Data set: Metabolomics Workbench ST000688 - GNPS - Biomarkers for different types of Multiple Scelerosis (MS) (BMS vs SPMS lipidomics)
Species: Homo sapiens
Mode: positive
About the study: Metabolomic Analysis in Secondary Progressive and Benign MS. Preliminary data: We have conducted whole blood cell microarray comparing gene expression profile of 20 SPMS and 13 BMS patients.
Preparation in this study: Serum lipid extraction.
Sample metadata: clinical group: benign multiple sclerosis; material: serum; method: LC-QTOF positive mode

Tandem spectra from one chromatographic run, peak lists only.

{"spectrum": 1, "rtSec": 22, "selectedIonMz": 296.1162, "msms": {"296.1194": 19, "279.1773": 9, "238.8796": 100, "237.0517": 10, "236.8806": 10, "214.8333": 31, "184.0948": 13, "180.9223": 17, "180.0031": 13, "178.9227": 24, "178.0231": 11, "156.8770": 13, "149.0232": 77, "116.8896": 13, "114.8934": 16, "98.9194": 61, "96.9217": 86, "80.9457": 11}}

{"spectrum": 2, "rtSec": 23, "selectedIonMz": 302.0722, "msms": {"244.9541": 26, "244.7836": 16, "242.0381": 8, "242.0144": 10, "220.9414": 19, "220.9078": 26, "220.0336": 9, "219.9459": 43, "218.9424": 15, "170.8526": 10, "162.0498": 8, "160.0336": 14, "138.9381": 33, "137.9425": 47, "136.9389": 100, "112.8954": 96, "104.9915": 10, "80.9484": 13}}

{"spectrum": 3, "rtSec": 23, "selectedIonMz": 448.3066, "msms": {"430.2813": 3, "366.9745": 10, "365.9822": 4, "332.7475": 2, "308.7331": 3, "306.7374": 2, "292.8749": 15, "284.9714": 100, "284.0716": 2, "268.9978": 7, "268.8309": 8, "202.9682": 46, "186.9945": 8, "136.9399": 3, "120.9657": 16, "114.8918": 5, "112.8955": 17, "96.9206": 3}}

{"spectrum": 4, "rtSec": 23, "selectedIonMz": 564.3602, "msms": {"564.3582": 82, "547.3314": 32, "482.9243": 62, "482.8917": 40, "466.9510": 56, "400.9226": 34, "400.8890": 33, "318.9185": 58, "302.9449": 100, "300.9459": 68, "284.9705": 49, "268.8306": 41, "260.9277": 100, "220.9396": 53, "218.9420": 48, "138.9377": 65, "136.9395": 59, "112.8952": 49}}

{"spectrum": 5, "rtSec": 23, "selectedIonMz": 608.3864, "msms": {"608.3871": 100, "591.3563": 28, "526.9078": 29, "526.7391": 38, "510.9379": 44, "510.7624": 66, "468.7478": 30, "444.9058": 22, "428.7583": 25, "346.9297": 28, "294.8745": 65, "292.8766": 50, "276.9005": 28, "270.8281": 43, "166.9508": 31, "136.9393": 36, "114.8928": 47, "112.8953": 53}}

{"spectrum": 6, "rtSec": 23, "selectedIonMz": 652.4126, "msms": {"652.4124": 11, "570.8317": 10, "554.8584": 64, "496.8997": 7, "488.8289": 7, "472.8555": 38, "456.8806": 30, "390.8516": 5, "374.8795": 5, "316.9187": 17, "308.8494": 7, "300.9451": 10, "292.8749": 100, "276.9012": 15, "234.9158": 10, "218.9424": 16, "136.9393": 16, "112.8951": 23}}

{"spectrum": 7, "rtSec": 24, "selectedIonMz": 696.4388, "msms": {"614.8142": 30, "598.8773": 25, "598.8403": 44, "540.8793": 30, "538.8837": 26, "532.8093": 100, "516.8358": 92, "450.8070": 25, "434.8348": 61, "418.8614": 21, "294.8727": 73, "292.8755": 84, "278.8988": 55, "276.9012": 51, "270.8282": 47, "136.9393": 21, "114.8923": 31, "112.8951": 38}}

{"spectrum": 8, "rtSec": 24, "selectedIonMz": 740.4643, "msms": {"658.9373": 53, "582.9045": 33, "576.9601": 40, "514.8439": 35, "478.9643": 40, "421.0033": 37, "316.9191": 46, "308.8474": 30, "300.9462": 37, "296.8706": 37, "294.8738": 59, "292.8752": 100, "278.9011": 44, "276.9015": 31, "270.8271": 37, "268.8300": 29, "218.9429": 40, "136.9388": 38}}

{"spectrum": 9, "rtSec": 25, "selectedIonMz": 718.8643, "msms": {"636.8456": 16, "620.8721": 36, "562.9161": 18, "554.8455": 57, "538.8716": 73, "522.8977": 14, "480.9153": 13, "472.8451": 14, "464.9400": 13, "456.8705": 57, "440.8966": 30, "316.9126": 21, "300.9388": 33, "292.8687": 100, "276.8951": 56, "218.9376": 17, "136.9368": 19, "112.8931": 20}}

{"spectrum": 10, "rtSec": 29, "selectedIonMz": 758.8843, "msms": {"758.8892": 100, "699.1274": 49, "660.9821": 28, "660.8880": 37, "660.8212": 42, "578.9927": 25, "578.9039": 74, "562.9313": 30, "496.8971": 25, "480.9264": 56, "398.9198": 50, "324.9167": 23, "316.9193": 67, "300.9471": 33, "234.9183": 32, "176.8732": 24, "160.9016": 23, "136.9428": 27}}

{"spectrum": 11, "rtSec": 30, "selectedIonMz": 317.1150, "msms": {"317.1150": 68, "299.1364": 7, "284.1158": 3, "257.1340": 3, "235.0526": 3, "234.9160": 12, "218.9423": 35, "196.9523": 3, "136.9393": 100}}

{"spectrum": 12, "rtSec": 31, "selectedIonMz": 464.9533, "msms": {"464.9504": 49, "448.3057": 5, "447.3113": 6, "383.1046": 8, "383.0418": 9, "382.9505": 6, "378.2747": 7, "377.2601": 9, "301.1415": 13, "300.9458": 100, "284.9706": 35, "283.0452": 6, "218.9418": 53, "202.9670": 20, "136.9397": 79, "120.9655": 5, "89.1147": 30, "88.1126": 66}}

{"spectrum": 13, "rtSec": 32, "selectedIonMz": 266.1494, "msms": {"266.1512": 100, "249.1907": 10, "231.1389": 3, "213.1267": 3, "182.0848": 2, "150.0262": 30, "149.0223": 18, "147.0689": 5, "123.0445": 4, "121.0622": 7, "117.0706": 1, "111.0466": 3, "93.0697": 1, "91.0554": 2, "73.0677": 1, "59.0514": 2}}

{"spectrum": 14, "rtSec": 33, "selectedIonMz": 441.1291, "msms": {"441.1295": 100, "381.1299": 2, "359.1567": 5, "311.1301": 3, "283.0474": 2, "277.0844": 1, "276.9023": 1, "253.0842": 3, "247.0663": 2, "112.8964": 3}}

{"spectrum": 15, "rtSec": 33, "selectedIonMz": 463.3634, "msms": {"463.3641": 100, "376.2591": 12, "88.1138": 66}}

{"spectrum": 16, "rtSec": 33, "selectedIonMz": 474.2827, "msms": {"474.2810": 100, "432.2121": 7, "421.3322": 6, "415.2118": 6, "414.2102": 33, "398.2432": 5, "387.1790": 12, "376.2598": 12, "294.9320": 3, "281.1345": 3, "278.9587": 2, "136.9391": 2, "119.0868": 4, "105.0715": 2, "88.1128": 71, "88.0769": 31, "60.0599": 3, "59.0629": 11}}

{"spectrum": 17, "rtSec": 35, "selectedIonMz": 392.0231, "msms": {"376.2598": 100, "375.2604": 4, "375.2458": 15, "374.2368": 4, "339.2326": 5, "310.1324": 5, "294.9254": 4, "292.2027": 4, "283.1201": 11, "231.1740": 3, "224.1364": 3, "215.1292": 3, "167.0329": 4, "150.0273": 6, "149.0235": 18, "145.1063": 4, "133.1016": 4, "85.0280": 8}}

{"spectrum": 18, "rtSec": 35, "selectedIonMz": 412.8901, "msms": {"398.2414": 100, "396.2516": 7, "395.2900": 3, "395.2422": 18, "382.2272": 7, "377.3042": 13, "352.8682": 6, "331.1852": 9, "317.0112": 9, "277.1781": 3, "221.1145": 6, "197.1317": 7, "176.8747": 2, "175.1095": 3, "173.1314": 7, "133.0670": 4, "112.8969": 7, "105.0686": 15}}

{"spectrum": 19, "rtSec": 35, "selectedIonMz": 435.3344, "msms": {"418.2210": 5, "417.3129": 2, "377.2628": 3, "376.2581": 100, "375.2461": 3, "357.2771": 3, "353.0758": 5, "337.1050": 3, "302.1877": 4, "293.1866": 3, "292.1995": 3, "59.0630": 14}}

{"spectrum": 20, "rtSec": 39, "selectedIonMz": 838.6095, "msms": {"838.6101": 13, "463.3628": 100, "453.1660": 37, "425.1365": 4, "376.2588": 5, "88.1131": 5}}

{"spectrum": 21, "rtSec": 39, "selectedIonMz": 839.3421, "msms": {"839.3480": 14, "464.3664": 11, "463.3628": 8, "453.1664": 100, "425.1401": 10}}

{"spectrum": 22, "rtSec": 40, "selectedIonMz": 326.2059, "msms": {"326.2073": 100, "309.2643": 5, "309.2259": 23, "309.2023": 14, "291.2226": 18, "285.0746": 20, "266.1509": 13, "266.1428": 13, "251.0014": 45, "224.1362": 26, "223.1349": 30, "210.1227": 8, "206.1240": 8, "183.1008": 7, "174.9908": 25, "153.0667": 23, "98.9854": 54, "59.0607": 6}}

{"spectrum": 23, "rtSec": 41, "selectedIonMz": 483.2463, "msms": {"483.2492": 100, "466.3621": 2, "465.3684": 3, "448.3523": 3, "447.3432": 2, "429.3347": 1, "425.1493": 15, "423.1851": 3, "415.2162": 4, "411.3354": 1, "409.1743": 1, "401.2567": 1, "401.2300": 1, "367.2165": 1, "291.2336": 1, "97.0755": 4, "96.9210": 4, "69.0490": 1}}

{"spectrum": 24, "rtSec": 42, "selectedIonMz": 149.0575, "msms": {"149.0600": 100, "121.0293": 58, "111.0465": 2, "105.0347": 80, "93.0348": 18, "77.0409": 59, "65.0412": 49, "55.0192": 2, "53.0423": 4, "51.0289": 8, "50.0189": 2}}

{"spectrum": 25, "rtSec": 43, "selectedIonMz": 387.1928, "msms": {"387.1931": 61, "331.1313": 100, "275.0692": 21, "231.0789": 11, "227.0475": 5, "175.0165": 54, "83.0513": 4, "71.0521": 2, "57.0731": 2}}

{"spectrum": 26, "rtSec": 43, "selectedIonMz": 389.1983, "msms": {"389.2001": 97, "333.1361": 100, "332.1345": 26, "331.1301": 3, "277.0733": 8, "276.0711": 4, "233.0851": 4, "232.0808": 4, "231.0751": 2, "177.0206": 15, "176.0196": 15, "175.0160": 22}}

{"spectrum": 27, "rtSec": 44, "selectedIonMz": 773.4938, "msms": {"773.4929": 47, "398.2411": 100, "387.1927": 19, "331.1312": 8}}

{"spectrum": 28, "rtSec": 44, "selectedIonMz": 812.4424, "msms": {"812.4384": 2, "426.1513": 100, "425.1474": 81, "398.2397": 14}}

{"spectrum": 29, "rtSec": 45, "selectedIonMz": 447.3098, "msms": {"447.3063": 11, "429.3359": 3, "388.1964": 3, "387.1922": 100, "353.1848": 2, "331.1294": 72, "275.0664": 8, "273.2201": 5, "255.2089": 4, "231.0764": 3, "175.0148": 14, "165.0313": 2, "59.0633": 2}}

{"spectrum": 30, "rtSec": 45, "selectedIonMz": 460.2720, "msms": {"460.2726": 100, "415.2101": 50, "387.1924": 2, "363.3071": 1, "331.1320": 2, "281.1385": 6, "175.0138": 1, "147.0651": 2, "135.0803": 13, "129.0546": 1, "119.0856": 39, "107.0863": 2, "74.0977": 15}}

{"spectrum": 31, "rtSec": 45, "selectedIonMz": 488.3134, "msms": {"488.3107": 100, "471.3634": 2, "453.3520": 2, "417.3332": 2, "415.2202": 2, "389.1952": 2, "387.1922": 14, "332.1364": 2, "331.1285": 9, "275.0711": 2, "175.0145": 1, "102.1283": 54, "101.1176": 1, "100.1124": 2, "74.0981": 4, "60.0836": 1}}

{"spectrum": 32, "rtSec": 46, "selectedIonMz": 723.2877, "msms": {"723.2856": 34, "425.1524": 3, "409.1734": 31, "337.2339": 6, "337.2007": 3, "337.1039": 100}}

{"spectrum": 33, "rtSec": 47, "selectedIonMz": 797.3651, "msms": {"797.3652": 100, "411.1797": 44, "410.1776": 62, "409.1741": 50}}

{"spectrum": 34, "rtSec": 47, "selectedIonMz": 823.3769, "msms": {"823.3768": 40, "437.1929": 100, "409.1736": 15}}

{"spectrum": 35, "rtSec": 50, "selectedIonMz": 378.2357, "msms": {"378.2372": 100, "360.2969": 3, "333.2608": 2, "295.9282": 1, "294.1790": 9, "286.2712": 4, "274.9800": 2, "257.9677": 5, "256.9643": 6, "211.1345": 2, "210.1264": 5, "193.0970": 4, "165.0951": 1, "131.0737": 2, "102.0883": 1, "100.1135": 15, "57.0766": 1, "57.0708": 4}}

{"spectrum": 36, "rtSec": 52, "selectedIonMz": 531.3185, "msms": {"531.3170": 100, "529.6133": 1, "513.3666": 1, "489.1181": 4, "475.1523": 1, "473.2651": 1, "471.2112": 1, "425.1518": 1, "387.1949": 2, "331.1340": 1, "59.0635": 10}}

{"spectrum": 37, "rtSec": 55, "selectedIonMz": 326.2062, "msms": {"326.2073": 100, "309.2249": 21, "309.2019": 7, "309.1482": 4, "294.2557": 4, "281.2296": 3, "277.1700": 4, "266.2058": 3, "251.1938": 3, "250.9982": 10, "245.1461": 4, "237.1496": 3, "208.1742": 4, "174.9929": 7, "159.1144": 3, "138.0887": 5, "98.9847": 9, "59.0504": 5}}

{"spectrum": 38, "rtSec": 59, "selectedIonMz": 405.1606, "msms": {"405.1601": 50, "388.1918": 28, "387.3212": 4, "387.2852": 6, "349.0957": 100, "332.1320": 18, "293.0329": 23, "278.9900": 2, "247.0047": 3, "227.0451": 3, "176.0204": 4, "175.0150": 14, "119.0251": 3}}

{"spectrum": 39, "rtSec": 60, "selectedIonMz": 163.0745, "msms": {"163.0751": 66, "105.0341": 100, "95.0480": 3, "77.0397": 53, "53.0423": 5, "51.0324": 2, "51.0245": 4, "50.0170": 2}}

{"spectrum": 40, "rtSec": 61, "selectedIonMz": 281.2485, "msms": {"281.2509": 52, "263.2381": 8, "245.2239": 6, "207.0928": 18, "206.0888": 6, "161.0984": 22, "161.0412": 5, "151.1141": 4, "151.0278": 100, "150.0270": 86, "149.0235": 50, "123.0317": 9, "121.1028": 5, "98.9751": 6, "97.1067": 5, "95.0870": 8, "81.0763": 5, "57.0720": 5}}

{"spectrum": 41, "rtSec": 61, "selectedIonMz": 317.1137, "msms": {"317.1146": 100, "300.2602": 19, "299.1527": 2, "282.2465": 9, "274.9736": 3, "264.2393": 6, "257.0012": 4, "256.9633": 21, "246.2296": 4, "238.9252": 2, "229.1912": 2, "196.9505": 7, "189.1659": 2, "173.1330": 2, "172.9412": 2, "98.9745": 3, "81.0716": 3, "57.0727": 2}}

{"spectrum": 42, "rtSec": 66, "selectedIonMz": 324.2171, "msms": {"324.2168": 87, "307.2304": 13, "307.1723": 7, "306.2534": 5, "279.1591": 61, "263.9857": 4, "216.9449": 3, "205.0844": 37, "181.0520": 3, "149.0222": 100, "59.0607": 5, "57.0738": 2}}

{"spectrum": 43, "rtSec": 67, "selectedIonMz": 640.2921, "msms": {"640.2916": 100, "623.2529": 2, "582.2890": 1, "580.2682": 36, "564.3019": 3, "558.2831": 1, "524.3110": 1, "524.2420": 11, "523.2064": 1, "521.1963": 3, "505.2334": 1, "477.1706": 6, "461.1731": 2, "341.1761": 13, "296.0569": 1, "236.9800": 1, "184.0738": 3, "104.1068": 7}}

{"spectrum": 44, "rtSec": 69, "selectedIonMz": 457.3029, "msms": {"457.2971": 100, "439.3580": 18, "421.3562": 17, "403.3534": 20, "403.0166": 7, "370.3362": 3, "367.3357": 3, "337.2054": 23, "216.9475": 7, "201.1694": 5, "133.1010": 8, "88.1101": 6, "59.0622": 39}}

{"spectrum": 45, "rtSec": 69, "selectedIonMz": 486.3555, "msms": {"486.3531": 100, "469.3816": 3, "469.3336": 8, "451.3734": 12, "433.3630": 20, "415.3542": 22, "405.3754": 5, "399.2520": 5, "397.3448": 4, "331.1257": 5, "179.1047": 1, "155.1084": 2, "100.1118": 3, "88.1126": 59}}

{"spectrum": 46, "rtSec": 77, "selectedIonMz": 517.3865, "msms": {"517.3853": 70, "515.6549": 3, "499.3770": 8, "481.3685": 8, "479.1849": 3, "458.2335": 100, "457.2288": 21, "439.3599": 2, "327.2698": 2, "312.2617": 8, "311.2576": 7, "146.9785": 6, "105.1108": 4, "104.1080": 11}}

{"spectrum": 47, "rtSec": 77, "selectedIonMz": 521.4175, "msms": {"519.6639": 3, "503.3305": 31, "338.2760": 3, "185.0755": 28, "184.0726": 100, "124.9993": 5, "105.1107": 4, "104.1073": 15, "86.0973": 3}}

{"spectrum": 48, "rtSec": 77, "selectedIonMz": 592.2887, "msms": {"574.4490": 5, "562.8054": 8, "562.3028": 19, "538.4161": 4, "533.2549": 100, "532.2532": 36, "531.2439": 3, "507.2513": 3, "476.2419": 8, "409.2842": 2, "409.2688": 4, "407.2510": 2, "387.2834": 4, "367.1914": 3, "184.0689": 3, "146.9828": 5, "105.1141": 3, "104.1080": 10}}

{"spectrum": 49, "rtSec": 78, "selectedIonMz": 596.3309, "msms": {"596.3312": 100, "566.2704": 1, "537.2458": 3, "184.0724": 52, "125.0015": 2, "104.1097": 2}}

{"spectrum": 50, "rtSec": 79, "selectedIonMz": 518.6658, "msms": {"483.3677": 40, "459.2568": 54, "457.1994": 15, "455.1960": 100, "437.3328": 23, "414.3075": 7, "389.3414": 7, "184.0729": 82, "146.9785": 7, "135.1198": 8, "132.1351": 4, "104.1082": 28}}

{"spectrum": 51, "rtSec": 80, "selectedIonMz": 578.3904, "msms": {"578.3948": 14, "520.3374": 100, "502.3257": 7, "184.0734": 16, "104.1076": 4}}

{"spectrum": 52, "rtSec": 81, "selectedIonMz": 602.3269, "msms": {"602.3304": 100, "584.3212": 4, "558.2850": 3, "550.2982": 4, "544.3381": 51, "542.3206": 28, "526.3276": 4, "499.1730": 4, "486.2846": 4, "483.2490": 10, "461.2152": 1, "441.2227": 1, "427.2161": 2, "291.1566": 1, "266.0640": 2, "221.0061": 1, "184.0733": 6, "104.1069": 11}}

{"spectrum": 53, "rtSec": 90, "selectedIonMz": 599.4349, "msms": {"599.4382": 100, "597.5308": 1, "597.4163": 1, "581.4786": 1, "581.3534": 5, "539.2971": 1, "539.2242": 1, "538.1936": 2, "525.3213": 1, "518.3214": 1, "483.2458": 1, "459.2450": 1, "273.1786": 1, "219.1758": 1, "185.0751": 1, "184.0725": 6, "104.1068": 20}}

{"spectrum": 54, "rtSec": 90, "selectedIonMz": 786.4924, "msms": {"786.4949": 100, "726.3549": 4, "726.2858": 2, "617.3204": 3, "558.3011": 3, "558.2806": 5, "543.3288": 2, "542.3163": 2, "534.2911": 2, "518.3192": 5, "508.3351": 1, "502.2576": 4, "499.2135": 1, "483.2408": 2, "459.2505": 1, "193.1227": 2, "184.0731": 8, "104.1065": 3}}

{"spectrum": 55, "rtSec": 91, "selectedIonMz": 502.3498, "msms": {"502.3469": 100, "485.3441": 14, "484.2810": 3, "443.2735": 21, "399.2478": 1, "361.2726": 2, "359.2041": 6, "319.2809": 3, "313.2712": 11, "291.2322": 3, "263.2536": 1, "247.2045": 1, "177.1124": 1, "165.0911": 1, "133.0849": 1, "131.0059": 2, "121.0635": 1, "104.1107": 1}}

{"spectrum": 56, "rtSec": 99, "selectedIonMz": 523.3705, "msms": {"505.3466": 8, "185.0762": 24, "184.0733": 100, "124.9995": 4}}

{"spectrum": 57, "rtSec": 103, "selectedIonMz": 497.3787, "msms": {"495.7444": 5, "479.3326": 56, "420.2590": 3, "314.2775": 9, "313.2737": 2, "258.1103": 3, "185.0763": 42, "184.0734": 100, "166.0626": 3, "125.0001": 9, "105.1113": 10, "104.1082": 29, "86.0980": 6}}

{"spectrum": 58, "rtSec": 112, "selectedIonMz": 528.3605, "msms": {"528.3631": 100, "469.2900": 45, "425.2631": 5, "345.2975": 2, "339.2893": 5, "161.0191": 3, "104.1079": 6}}

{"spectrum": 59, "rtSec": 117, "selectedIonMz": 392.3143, "msms": {"392.3123": 100, "376.2573": 2, "374.3008": 15, "286.8866": 1, "280.1701": 3, "276.1916": 18, "271.9826": 1, "271.9392": 3, "262.1775": 33, "250.1767": 2, "221.1736": 5, "207.1578": 2, "167.0355": 2, "164.1030": 2, "150.0259": 11, "149.0230": 20, "136.0713": 2, "81.0202": 2}}

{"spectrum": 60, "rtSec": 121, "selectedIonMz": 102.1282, "msms": {"102.1294": 100, "74.0982": 4, "72.0814": 1, "60.0840": 30, "60.0471": 69, "58.0745": 2, "58.0681": 3}}
